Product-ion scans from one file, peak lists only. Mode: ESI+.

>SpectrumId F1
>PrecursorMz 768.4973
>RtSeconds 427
m/z (Th)	relative abundance (%)
407.367	84
408.371	27
425.378	83
426.381	26
443.388	32
513.769	26
532.263	56
532.764	33
749.483	25
768.497	100
//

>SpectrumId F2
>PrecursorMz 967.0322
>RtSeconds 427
m/z (Th)	relative abundance (%)
407.367	39
408.371	12
425.378	39
443.388	15
532.263	26
532.764	15
767.494	100
768.497	47
769.500	13
947.557	18
//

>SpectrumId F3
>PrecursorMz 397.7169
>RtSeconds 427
m/z (Th)	relative abundance (%)
92.029	98
98.975	87
177.007	100
//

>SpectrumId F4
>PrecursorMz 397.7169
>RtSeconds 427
m/z (Th)	relative abundance (%)
92.026	82
177.007	100
//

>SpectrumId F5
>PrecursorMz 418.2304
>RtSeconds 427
m/z (Th)	relative abundance (%)
92.027	29
98.975	54
116.986	30
158.996	100
177.007	75
200.023	36
244.049	35
254.142	40
324.176	26
//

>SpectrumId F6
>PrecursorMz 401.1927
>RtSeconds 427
m/z (Th)	relative abundance (%)
396.238	40
397.242	8
401.193	100
//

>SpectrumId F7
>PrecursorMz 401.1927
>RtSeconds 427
m/z (Th)	relative abundance (%)
401.193	100
//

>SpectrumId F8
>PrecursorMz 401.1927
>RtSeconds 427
m/z (Th)	relative abundance (%)
401.194	100
//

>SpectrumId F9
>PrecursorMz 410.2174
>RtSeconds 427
m/z (Th)	relative abundance (%)
352.212	37
357.168	39
358.171	8
361.163	26
380.244	85
381.247	16
406.224	7
410.218	100
//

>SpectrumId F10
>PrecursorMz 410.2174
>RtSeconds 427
m/z (Th)	relative abundance (%)
92.029	16
213.164	11
241.160	10
269.153	11
301.144	16
347.186	100
375.181	16
393.153	10
410.217	22
//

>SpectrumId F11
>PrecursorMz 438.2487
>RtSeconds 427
m/z (Th)	relative abundance (%)
333.206	22
334.209	4
352.212	16
380.244	36
381.247	7
410.218	42
411.222	10
415.173	43
416.176	10
438.249	100
//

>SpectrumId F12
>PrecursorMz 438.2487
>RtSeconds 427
m/z (Th)	relative abundance (%)
92.030	8
397.163	100
438.250	60
//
